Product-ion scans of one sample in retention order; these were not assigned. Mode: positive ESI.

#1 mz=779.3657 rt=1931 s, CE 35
240.9917 [2] | 354.2380 [2] | 372.1481 [17] | 390.2202 [100] | 685.2935 [2] | 761.3651 [2]

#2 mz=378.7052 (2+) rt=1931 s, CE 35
226.1649 [11] | 244.2120 [6] | 251.1978 [5] | 263.1302 [52] | 264.2325 [8] | 305.2184 [10] | 312.7043 [9] | 321.3783 [60] | 339.3770 [4] | 355.8152 [13] | 356.4625 [3] | 361.0029 [9] | 370.0326 [77] | 370.8818 [9] | 400.3295 [4] | 476.3160 [7] | 477.3344 [5] | 494.3849 [100] | 495.4316 [18] | 513.2646 [24] | 514.4326 [5] | 609.3852 [7]

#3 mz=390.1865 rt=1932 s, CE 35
131.9484 [8] | 133.0521 [3] | 240.9471 [3] | 241.9513 [3] | 259.0380 [5] | 259.9760 [5] | 354.1331 [3] | 355.1919 [8] | 372.1288 [54] | 373.0974 [100]

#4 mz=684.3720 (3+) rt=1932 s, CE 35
549.7651 [5] | 582.9409 [40] | 585.3837 [5] | 602.0582 [3] | 607.9391 [18] | 614.4584 [4] | 615.1339 [3] | 620.7703 [7] | 626.5551 [68] | 631.7405 [4] | 635.0511 [18] | 640.9963 [100] | 646.9966 [6] | 672.7842 [3] | 734.2021 [19] | 824.2373 [3] | 846.7719 [5] | 911.2442 [10] | 1917.1141 [18] | 1934.7762 [7] | 1943.6718 [9] | 1980.4783 [6]

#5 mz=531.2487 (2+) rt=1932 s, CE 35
199.0784 [4] | 227.0676 [7] | 310.2360 [2] | 394.2227 [2] | 411.2506 [3] | 425.8538 [1] | 473.6116 [5] | 474.7672 [5] | 482.4971 [100] | 522.4772 [14] | 553.3879 [2] | 651.4660 [2] | 668.3980 [5] | 737.4547 [13] | 738.5565 [3] | 817.3994 [6] | 818.4405 [4] | 835.3738 [68] | 836.4061 [18] | 850.4879 [2] | 948.4255 [6] | 949.2778 [2]

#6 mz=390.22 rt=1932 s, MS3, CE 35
132.0786 [14] | 241.0501 [4] | 258.6954 [4] | 259.3465 [2] | 335.7258 [2] | 354.0100 [4] | 372.1051 [100] | 372.7226 [3]

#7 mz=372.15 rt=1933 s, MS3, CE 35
131.9666 [100] | 240.9159 [92] | 243.1812 [12] | 260.9925 [17] | 326.0124 [6] | 354.1415 [82]

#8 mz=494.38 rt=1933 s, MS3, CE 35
251.0877 [4] | 321.3470 [2] | 322.3319 [2] | 336.3752 [1] | 339.3167 [8] | 340.3108 [1] | 357.4290 [4] | 363.2178 [14] | 379.4859 [12] | 381.2384 [17] | 397.3521 [3] | 407.4036 [13] | 433.5371 [3] | 440.6194 [2] | 448.2917 [1] | 449.4126 [5] | 458.2101 [4] | 459.3064 [5] | 466.4249 [25] | 476.3741 [100] | 477.3373 [28] | 478.5699 [2]

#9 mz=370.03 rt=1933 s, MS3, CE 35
208.5457 [3] | 226.0238 [2] | 227.1195 [4] | 251.0609 [2] | 263.1876 [68] | 264.1031 [6] | 280.8622 [2] | 287.6248 [4] | 289.6317 [5] | 296.3971 [8] | 305.2397 [2] | 312.8138 [32] | 321.2089 [87] | 321.8313 [14] | 322.5443 [4] | 340.2300 [2] | 346.9478 [23] | 351.9847 [5] | 353.1565 [4] | 355.9969 [32] | 361.0763 [100] | 362.0714 [9]

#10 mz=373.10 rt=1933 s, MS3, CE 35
131.9838 [100] | 132.9664 [35] | 196.0522 [4] | 213.0878 [2] | 223.0130 [2] | 240.9940 [31] | 242.1184 [46] | 245.3918 [1] | 260.1442 [1] | 307.3154 [4] | 326.1722 [2] | 327.0522 [9] | 337.0505 [1] | 354.2670 [25] | 355.1971 [80]

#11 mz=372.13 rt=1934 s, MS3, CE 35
132.0477 [100] | 240.9848 [51] | 243.0102 [1] | 325.8930 [9] | 354.0364 [72] | 354.6747 [4]

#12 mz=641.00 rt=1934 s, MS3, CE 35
226.1647 [2] | 452.3984 [2] | 526.4539 [3] | 539.9512 [4] | 541.7826 [2] | 549.7714 [2] | 571.1666 [3] | 572.2343 [2] | 573.8022 [2] | 577.1882 [9] | 582.9665 [100] | 584.1733 [3] | 592.1638 [3] | 598.2183 [4] | 602.9385 [2] | 603.5536 [3] | 604.2834 [2] | 607.7823 [6] | 614.7101 [11] | 625.6427 [3] | 629.2464 [11] | 631.7793 [3]

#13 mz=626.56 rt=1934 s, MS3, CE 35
231.2820 [1] | 489.6323 [1] | 519.4848 [2] | 549.9440 [26] | 567.9001 [3] | 573.5388 [11] | 574.1534 [2] | 577.0420 [9] | 577.6785 [2] | 582.9935 [100] | 584.6928 [1] | 585.6995 [4] | 614.7531 [9]

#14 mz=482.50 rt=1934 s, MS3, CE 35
154.2782 [3] | 227.1050 [19] | 310.7405 [3] | 313.3316 [4] | 345.3759 [3] | 346.3416 [38] | 351.8822 [2] | 360.7122 [24] | 361.3894 [5] | 369.3137 [20] | 374.2146 [2] | 411.2443 [13] | 417.2363 [2] | 424.5365 [3] | 425.8058 [100] | 426.4658 [24] | 427.7519 [4] | 439.7982 [81] | 440.4264 [20] | 465.6016 [2] | 473.3021 [19] | 473.9499 [75]

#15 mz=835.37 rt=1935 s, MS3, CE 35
540.6035 [1] | 573.4086 [3] | 591.2616 [2] | 609.4841 [1] | 668.4851 [3] | 671.2443 [3] | 701.8063 [2] | 702.6093 [2] | 719.4418 [6] | 720.3956 [3] | 737.3879 [100] | 817.4709 [19]

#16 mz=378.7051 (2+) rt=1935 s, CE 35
226.0871 [16] | 244.1582 [5] | 251.1684 [5] | 263.1839 [64] | 264.2934 [7] | 305.4494 [16] | 312.7400 [10] | 321.3926 [70] | 326.4753 [4] | 355.7259 [11] | 356.3720 [5] | 361.4656 [6] | 370.0046 [96] | 370.7733 [11] | 466.5201 [4] | 476.3797 [8] | 477.3554 [4] | 494.3792 [100] | 495.3904 [20] | 513.3268 [23] | 514.2975 [8] | 609.4801 [4]

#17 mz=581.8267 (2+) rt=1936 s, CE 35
219.1164 [18] | 247.0566 [21] | 458.9962 [67] | 466.8667 [15] | 507.6100 [20] | 516.5532 [40] | 523.5806 [12] | 525.4464 [27] | 532.5768 [88] | 559.0325 [16] | 564.7032 [41] | 573.2480 [100] | 573.9716 [19] | 731.5109 [38] | 785.4998 [50] | 786.4437 [18] | 788.5000 [26] | 898.6277 [20] | 899.6260 [18] | 902.4279 [13] | 916.5588 [84] | 917.6015 [38]

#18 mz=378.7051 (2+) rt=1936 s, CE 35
209.2031 [3] | 226.1950 [15] | 244.1749 [4] | 263.1433 [64] | 264.1816 [6] | 305.3729 [10] | 312.7274 [12] | 321.3590 [65] | 339.4026 [4] | 355.9496 [21] | 360.8111 [4] | 361.5019 [5] | 370.0618 [100] | 370.9594 [11] | 400.2881 [4] | 476.2935 [8] | 477.4213 [7] | 494.3764 [94] | 495.3442 [25] | 513.3120 [25] | 514.3658 [7] | 609.4051 [8]

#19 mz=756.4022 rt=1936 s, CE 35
235.2401 [1] | 251.2986 [2] | 263.1642 [2] | 322.2748 [1] | 339.2679 [5] | 351.4099 [1] | 363.1613 [3] | 364.3362 [8] | 379.3586 [3] | 381.2261 [4] | 382.3027 [8] | 400.3292 [8] | 407.3578 [3] | 466.4248 [9] | 476.3497 [14] | 477.3800 [4] | 494.3604 [100] | 513.2401 [2] | 591.4289 [3] | 641.4593 [17] | 738.4282 [7] | 739.4655 [5]

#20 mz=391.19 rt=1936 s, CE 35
131.9532 [8] | 133.0019 [3] | 241.0496 [2] | 242.0805 [2] | 244.0846 [2] | 259.1207 [5] | 260.1598 [3] | 355.1298 [7] | 372.2064 [20] | 373.1189 [100]

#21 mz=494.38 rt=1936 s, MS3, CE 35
234.2905 [2] | 251.1037 [4] | 339.2789 [17] | 340.2277 [2] | 351.4590 [3] | 357.2365 [3] | 363.1754 [14] | 365.3644 [1] | 379.2847 [13] | 381.3268 [22] | 397.2638 [4] | 407.3692 [13] | 433.3079 [4] | 449.4522 [2] | 458.4066 [2] | 459.3997 [6] | 460.2566 [1] | 466.4063 [31] | 467.3371 [1] | 476.3610 [100] | 477.3660 [29] | 478.4334 [2]

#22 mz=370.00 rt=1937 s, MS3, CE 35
180.9199 [4] | 209.1039 [2] | 251.2253 [1] | 263.2156 [100] | 264.0209 [17] | 267.4091 [6] | 296.0760 [4] | 303.4337 [5] | 312.4091 [28] | 313.3442 [17] | 315.6778 [4] | 321.3413 [93] | 329.4232 [9] | 345.3443 [2] | 346.8296 [32] | 347.9699 [4] | 352.6669 [1] | 355.9832 [22] | 360.5412 [24] | 361.3569 [34] | 363.1537 [2]

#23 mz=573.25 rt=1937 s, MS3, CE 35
219.1432 [7] | 247.1607 [26] | 311.9723 [7] | 411.3130 [11] | 421.8508 [9] | 443.2640 [25] | 450.3536 [100] | 451.1833 [11] | 466.7808 [17] | 470.7910 [16] | 491.2673 [10] | 506.1358 [28] | 507.6523 [43] | 516.5764 [48] | 523.6347 [72] | 524.4593 [92] | 525.3526 [8] | 549.9929 [24] | 554.5339 [9] | 555.4928 [67] | 564.2831 [70] | 565.0435 [18]

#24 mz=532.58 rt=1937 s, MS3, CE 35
204.9352 [8] | 243.1201 [7] | 333.0634 [8] | 347.2689 [9] | 402.2736 [13] | 421.6983 [12] | 430.5134 [25] | 440.2292 [13] | 443.5997 [12] | 449.3144 [13] | 456.3221 [8] | 458.0062 [32] | 458.9033 [49] | 462.4288 [18] | 467.1528 [84] | 467.7568 [12] | 475.8195 [12] | 476.4734 [28] | 501.3140 [18] | 515.0184 [16] | 523.7041 [100] | 524.4265 [31]

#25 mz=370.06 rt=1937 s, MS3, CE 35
120.0064 [5] | 132.7307 [12] | 165.7822 [5] | 244.3326 [9] | 251.2975 [8] | 263.2225 [84] | 264.1117 [8] | 296.6497 [4] | 298.2059 [4] | 303.2322 [1] | 311.0403 [2] | 313.1053 [14] | 321.3496 [100] | 322.0666 [11] | 339.1849 [6] | 346.8203 [28] | 347.6027 [7] | 351.4547 [1] | 355.9238 [29] | 356.6273 [6] | 361.1913 [75] | 362.1455 [4]

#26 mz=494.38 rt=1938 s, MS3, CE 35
231.1178 [2] | 310.9713 [2] | 321.5266 [2] | 339.2785 [14] | 351.3071 [4] | 357.4247 [2] | 363.1942 [14] | 379.3983 [14] | 380.2431 [2] | 381.3086 [20] | 389.5176 [4] | 397.4651 [3] | 407.3945 [11] | 433.3418 [7] | 440.4259 [2] | 449.5594 [3] | 459.3197 [5] | 465.8044 [2] | 466.4524 [27] | 476.3770 [100] | 477.2780 [44] | 478.4902 [3]

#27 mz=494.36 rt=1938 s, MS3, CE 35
221.1401 [1] | 231.1233 [1] | 251.0816 [4] | 339.2466 [11] | 345.5072 [1] | 357.1725 [3] | 363.2648 [15] | 379.3994 [9] | 381.3356 [16] | 407.3416 [7] | 432.9828 [2] | 433.6318 [2] | 440.4442 [1] | 449.3596 [3] | 458.2425 [3] | 459.4370 [5] | 466.4372 [22] | 476.3064 [100] | 477.2530 [34]

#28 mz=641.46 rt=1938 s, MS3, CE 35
221.1521 [5] | 232.8447 [3] | 234.1903 [4] | 235.1655 [6] | 251.0867 [10] | 263.0889 [5] | 343.4530 [7] | 344.3497 [3] | 351.2891 [3] | 361.4034 [51] | 362.4043 [3] | 364.1934 [16] | 379.3252 [100] | 382.2477 [42] | 400.1669 [28] | 458.4572 [3] | 476.5612 [6] | 486.5876 [6] | 513.3444 [14] | 523.3070 [4] | 588.0939 [4] | 623.4048 [20]

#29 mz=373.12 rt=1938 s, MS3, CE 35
131.9421 [83] | 133.1070 [41] | 212.9719 [1] | 241.0152 [33] | 241.9851 [69] | 260.0798 [5] | 307.1682 [5] | 326.1110 [2] | 327.2262 [5] | 336.5982 [4] | 354.1003 [12] | 355.1938 [100] | 364.2517 [5]

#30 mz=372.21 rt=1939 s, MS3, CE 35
129.3570 [4] | 132.0728 [100] | 213.0564 [4] | 223.1360 [2] | 228.6298 [2] | 240.9933 [65] | 259.0533 [4] | 326.0531 [11] | 354.1642 [85]

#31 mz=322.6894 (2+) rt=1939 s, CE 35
175.0519 [50] | 264.7324 [1] | 288.2669 [16] | 304.8671 [10] | 311.0969 [2] | 313.7154 [51] | 339.0439 [18] | 401.3035 [5] | 406.9333 [1] | 423.9990 [19] | 435.0298 [5] | 452.1495 [100]

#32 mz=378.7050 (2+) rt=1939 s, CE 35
226.1526 [15] | 263.1578 [66] | 264.2472 [7] | 305.3021 [14] | 312.7458 [7] | 321.2760 [49] | 321.8993 [16] | 339.3630 [3] | 355.9313 [9] | 357.3406 [3] | 361.2866 [12] | 369.7405 [40] | 370.4820 [63] | 382.3013 [3] | 400.3195 [6] | 476.4042 [9] | 477.4042 [4] | 494.3720 [100] | 495.3396 [22] | 513.3151 [25] | 514.3809 [6] | 609.4681 [8]

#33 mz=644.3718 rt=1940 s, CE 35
243.9705 [2] | 271.2915 [3] | 311.0532 [2] | 339.0462 [7] | 357.2412 [6] | 384.3345 [2] | 401.4533 [2] | 407.2916 [1] | 424.0547 [2] | 425.3684 [2] | 442.3743 [1] | 452.2109 [4] | 470.2736 [1] | 498.4827 [5] | 515.4570 [51] | 592.5115 [1] | 602.3974 [1] | 608.4374 [2] | 609.4705 [4] | 610.4130 [2] | 626.4695 [100] | 627.5561 [27]

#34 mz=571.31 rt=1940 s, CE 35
212.9787 [6] | 230.0824 [100] | 329.2186 [8] | 342.2433 [2] | 553.2684 [17] | 554.3968 [2]

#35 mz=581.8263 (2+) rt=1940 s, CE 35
219.1841 [19] | 246.9887 [18] | 458.9341 [100] | 467.0917 [16] | 507.6312 [20] | 516.5316 [52] | 525.5468 [43] | 532.5468 [96] | 559.1086 [17] | 564.5901 [30] | 573.1885 [93] | 573.9630 [14] | 602.3892 [18] | 731.3685 [39] | 785.4962 [65] | 786.6188 [21] | 788.5687 [21] | 898.7798 [24] | 899.6165 [16] | 902.6447 [14] | 916.6180 [94] | 917.7397 [32]

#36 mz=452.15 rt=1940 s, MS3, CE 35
311.0653 [2] | 339.0014 [82] | 406.2999 [3] | 407.1389 [4] | 423.9760 [100] | 424.6869 [1]

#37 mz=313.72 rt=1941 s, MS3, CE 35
136.2749 [2] | 156.9320 [3] | 175.0894 [100] | 208.9872 [4] | 288.2722 [29] | 294.0966 [2] | 304.8887 [19]

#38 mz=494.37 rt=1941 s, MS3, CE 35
251.0349 [2] | 283.1572 [2] | 322.2221 [2] | 339.3412 [9] | 345.5438 [2] | 346.3254 [1] | 351.3752 [4] | 362.4789 [1] | 363.3409 [18] | 379.4503 [8] | 381.3605 [14] | 397.3736 [2] | 407.3883 [8] | 433.4841 [10] | 449.4539 [3] | 450.3785 [2] | 458.4343 [4] | 459.4099 [4] | 466.4322 [27] | 467.2482 [1] | 476.3460 [100] | 477.3726 [28]

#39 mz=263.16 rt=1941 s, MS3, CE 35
165.9791 [96] | 217.1169 [100] | 245.2077 [9]

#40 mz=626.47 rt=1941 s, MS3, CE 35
271.1645 [21] | 287.2889 [11] | 288.3441 [11] | 311.0371 [36] | 339.1085 [100] | 340.1342 [16] | 341.2820 [6] | 401.3325 [19] | 406.6663 [7] | 407.3223 [25] | 423.8535 [32] | 452.1955 [17] | 469.3801 [6] | 497.6449 [6] | 498.4467 [29] | 566.5628 [18] | 574.6717 [7] | 592.3528 [8] | 598.5114 [6] | 608.4222 [95] | 609.4164 [64] | 610.3386 [17]

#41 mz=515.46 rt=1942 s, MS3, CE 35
175.1049 [11] | 199.8965 [1] | 227.9978 [6] | 271.2576 [9] | 288.0992 [2] | 323.4994 [1] | 341.2305 [20] | 351.4366 [2] | 384.3944 [4] | 456.0914 [1] | 463.4265 [2] | 479.2409 [3] | 480.4565 [16] | 481.4576 [10] | 497.4820 [12] | 498.4340 [100]

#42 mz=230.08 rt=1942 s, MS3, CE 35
69.8789 [5] | 116.0371 [5] | 132.9512 [24] | 195.1092 [1] | 212.1837 [10] | 213.0894 [100]

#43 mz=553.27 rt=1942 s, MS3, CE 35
213.5386 [4] | 230.1535 [100] | 329.2221 [3] | 341.8687 [2] | 421.2952 [3] | 535.3030 [3] | 536.2835 [3]

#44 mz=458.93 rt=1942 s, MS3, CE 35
181.9650 [12] | 214.9144 [5] | 243.0783 [13] | 244.1110 [4] | 260.9547 [4] | 315.2177 [12] | 319.7265 [7] | 343.1601 [7] | 370.2608 [6] | 375.7117 [59] | 376.3322 [9] | 384.6253 [35] | 393.5068 [17] | 403.0110 [4] | 407.1424 [26] | 426.9991 [15] | 428.1452 [16] | 435.3943 [13] | 436.0912 [17] | 443.3002 [6] | 450.3294 [100] | 450.9640 [11]

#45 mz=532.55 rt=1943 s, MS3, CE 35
226.0912 [13] | 376.1915 [7] | 399.9526 [9] | 402.8615 [6] | 411.8730 [12] | 421.5017 [6] | 426.5892 [5] | 430.5170 [41] | 435.9444 [32] | 448.8950 [17] | 449.9955 [29] | 452.8074 [7] | 458.1461 [100] | 462.3775 [19] | 466.0751 [10] | 467.0863 [47] | 475.8701 [22] | 476.5093 [13] | 510.2327 [21] | 515.0367 [38] | 523.6584 [87] | 524.3642 [13]

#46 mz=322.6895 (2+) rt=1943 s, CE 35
175.0806 [49] | 225.9197 [1] | 288.3138 [13] | 304.9300 [8] | 310.9934 [5] | 313.7107 [44] | 339.1060 [18] | 401.4720 [4] | 407.2909 [2] | 424.1164 [19] | 435.1273 [2] | 452.1326 [100]

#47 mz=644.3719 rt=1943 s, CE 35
243.9203 [2] | 271.2177 [2] | 311.0351 [2] | 339.1096 [8] | 357.1583 [6] | 384.2308 [2] | 407.1477 [1] | 424.0343 [2] | 425.1912 [1] | 442.1737 [1] | 452.2228 [3] | 470.2811 [2] | 498.3965 [5] | 515.4315 [47] | 608.4328 [1] | 609.4862 [4] | 610.4392 [3] | 626.4802 [100] | 627.4127 [32]

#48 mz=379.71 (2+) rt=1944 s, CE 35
226.0898 [26] | 244.1360 [36] | 263.1279 [60] | 264.1763 [14] | 288.2849 [11] | 305.4044 [12] | 312.9601 [12] | 321.4621 [76] | 356.0412 [26] | 361.2339 [17] | 361.9228 [19] | 362.6649 [17] | 370.1026 [100] | 371.1143 [90] | 371.8380 [11] | 401.3662 [9] | 494.3645 [93] | 495.3521 [50] | 513.2720 [19] | 514.3912 [14] | 515.4382 [89] | 654.4423 [36]

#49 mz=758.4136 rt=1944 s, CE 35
244.0552 [3] | 340.2387 [4] | 341.2125 [5] | 358.2242 [6] | 454.3246 [5] | 471.3218 [15] | 477.3947 [3] | 494.4490 [17] | 495.4435 [24] | 496.4497 [4] | 498.5438 [8] | 515.3961 [54] | 522.3860 [4] | 539.3383 [4] | 567.3729 [4] | 584.5041 [5] | 642.4506 [5] | 723.4877 [9] | 724.5212 [8] | 739.5587 [3] | 740.7098 [25] | 741.5364 [100]

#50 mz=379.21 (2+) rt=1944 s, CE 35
226.0990 [17] | 244.0853 [10] | 263.1425 [66] | 264.2075 [6] | 305.1907 [9] | 305.8676 [6] | 312.8034 [10] | 321.3795 [67] | 355.8523 [9] | 361.8703 [7] | 362.7200 [6] | 370.0317 [86] | 371.0036 [38] | 476.3980 [7] | 477.4008 [5] | 494.3546 [100] | 495.3474 [21] | 513.2547 [27] | 514.4475 [9] | 515.5016 [17] | 609.5089 [7] | 654.6312 [9]

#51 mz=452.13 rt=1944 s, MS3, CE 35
339.0839 [69] | 406.4405 [1] | 407.1657 [8] | 424.0340 [100] | 434.1447 [2]

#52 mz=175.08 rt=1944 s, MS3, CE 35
59.9940 [12] | 70.1504 [4] | 98.0291 [2] | 111.9959 [7] | 112.9376 [1] | 114.2545 [3] | 115.9474 [35] | 130.1179 [46] | 140.9522 [1] | 156.9984 [73] | 158.0853 [100]

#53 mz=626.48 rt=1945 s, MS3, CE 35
271.0868 [19] | 287.2195 [7] | 288.2809 [6] | 311.1063 [14] | 339.0720 [100] | 384.1873 [14] | 401.3804 [16] | 406.5057 [8] | 407.2350 [22] | 424.0355 [22] | 424.9900 [8] | 451.2633 [6] | 452.3268 [19] | 497.3002 [7] | 498.5398 [23] | 513.4124 [6] | 582.5073 [10] | 584.5448 [8] | 591.6180 [10] | 608.4676 [58] | 609.4195 [46] | 610.5011 [30]

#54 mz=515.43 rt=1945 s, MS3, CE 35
174.9605 [11] | 182.9278 [2] | 228.0759 [7] | 254.4691 [1] | 255.1300 [1] | 271.2115 [9] | 272.2559 [2] | 288.3039 [2] | 306.6376 [2] | 323.3314 [6] | 324.2125 [2] | 341.2203 [13] | 384.3601 [1] | 394.1420 [3] | 401.4350 [3] | 436.5123 [1] | 469.5969 [1] | 480.4709 [10] | 481.5180 [7] | 497.7957 [19] | 498.4460 [100] | 499.5626 [2]

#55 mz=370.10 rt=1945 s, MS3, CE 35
197.9891 [4] | 208.8885 [3] | 227.1208 [5] | 247.6989 [1] | 255.3501 [2] | 263.1685 [100] | 264.2100 [24] | 292.2832 [8] | 296.9362 [9] | 312.8039 [14] | 321.2791 [43] | 321.9028 [9] | 327.2125 [6] | 340.1591 [6] | 347.9186 [3] | 353.6789 [22] | 356.2550 [43] | 361.2180 [83] | 362.2246 [57] | 364.4416 [2]

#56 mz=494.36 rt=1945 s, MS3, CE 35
251.0608 [7] | 339.3321 [17] | 340.4153 [6] | 346.2550 [4] | 351.4922 [3] | 353.0791 [3] | 357.3745 [2] | 361.6925 [3] | 363.2976 [20] | 366.1006 [6] | 379.0801 [5] | 380.1867 [4] | 381.3609 [28] | 398.6070 [2] | 407.2708 [14] | 433.6138 [4] | 448.6062 [2] | 458.4254 [3] | 459.4521 [7] | 466.4385 [17] | 476.3384 [100] | 477.4688 [54]

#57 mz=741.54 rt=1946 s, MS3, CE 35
323.4661 [11] | 324.2693 [7] | 339.0518 [5] | 340.6566 [8] | 341.2702 [22] | 384.0120 [4] | 401.3268 [5] | 408.5112 [6] | 425.8029 [4] | 436.5280 [5] | 454.2975 [37] | 481.3154 [9] | 498.5215 [31] | 505.2245 [4] | 515.4428 [81] | 522.4320 [14] | 539.3599 [6] | 550.1002 [7] | 567.0657 [7] | 690.3440 [4] | 723.5066 [56] | 724.4882 [100]

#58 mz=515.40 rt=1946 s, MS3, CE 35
175.1133 [11] | 199.7183 [1] | 209.3103 [2] | 227.9923 [4] | 237.9854 [1] | 271.1776 [7] | 282.1966 [2] | 323.1865 [6] | 341.3959 [15] | 351.1165 [1] | 368.2200 [2] | 384.4002 [1] | 401.4202 [2] | 409.5090 [2] | 418.7053 [2] | 436.4442 [2] | 455.4203 [2] | 480.4355 [12] | 481.5809 [6] | 497.3820 [9] | 498.4010 [100] | 499.2982 [1]

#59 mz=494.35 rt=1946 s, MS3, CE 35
244.3178 [1] | 251.1159 [6] | 279.1772 [2] | 283.1579 [1] | 339.3613 [12] | 351.6105 [2] | 357.3970 [2] | 363.1857 [16] | 365.5035 [2] | 379.3641 [11] | 381.2185 [15] | 397.4871 [4] | 407.3778 [8] | 431.4168 [2] | 433.4012 [4] | 449.3450 [3] | 458.5615 [3] | 459.3867 [4] | 466.3618 [21] | 476.3327 [100] | 477.3343 [32] | 478.4448 [2]

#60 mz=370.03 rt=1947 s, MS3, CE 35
149.0309 [3] | 209.2426 [3] | 226.9908 [3] | 244.2887 [2] | 263.1809 [100] | 264.1629 [4] | 296.4902 [32] | 312.6132 [36] | 321.2787 [98] | 323.4160 [4] | 333.8955 [4] | 338.3957 [3] | 340.3010 [3] | 347.1809 [16] | 347.9234 [6] | 349.8460 [2] | 352.4333 [3] | 355.7635 [32] | 356.5418 [15] | 357.4065 [4] | 360.8374 [40] | 361.5371 [75]

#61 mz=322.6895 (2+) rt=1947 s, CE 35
175.0930 [48] | 288.3371 [18] | 305.0182 [6] | 311.2485 [2] | 313.7613 [49] | 339.0233 [18] | 401.5316 [3] | 407.2385 [2] | 424.0400 [18] | 435.2641 [4] | 452.1223 [100]

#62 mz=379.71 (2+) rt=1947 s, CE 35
226.0451 [21] | 244.1227 [28] | 263.1384 [54] | 264.1360 [12] | 288.3331 [10] | 305.4745 [15] | 312.7356 [9] | 321.5307 [79] | 356.0560 [15] | 361.6182 [13] | 362.5993 [26] | 370.1344 [84] | 371.0484 [100] | 401.3880 [12] | 494.3680 [89] | 495.3490 [48] | 496.4501 [11] | 513.3465 [25] | 514.2852 [16] | 515.4431 [80] | 654.4636 [37] | 655.5114 [12]

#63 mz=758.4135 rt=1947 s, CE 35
341.1652 [4] | 358.3064 [4] | 365.3061 [3] | 382.2855 [4] | 401.3782 [5] | 454.1670 [3] | 471.3047 [12] | 476.3617 [3] | 477.3391 [5] | 494.3946 [20] | 495.3771 [35] | 496.4175 [6] | 498.5347 [10] | 515.4244 [62] | 539.4076 [3] | 567.0536 [4] | 584.2962 [6] | 642.5248 [9] | 723.4479 [9] | 724.6414 [5] | 740.5944 [25] | 741.5112 [100]

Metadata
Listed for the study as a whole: food metagenome, blank sample
Instrument: LTQ-FT (Thermo Fisher Scientific)
Sample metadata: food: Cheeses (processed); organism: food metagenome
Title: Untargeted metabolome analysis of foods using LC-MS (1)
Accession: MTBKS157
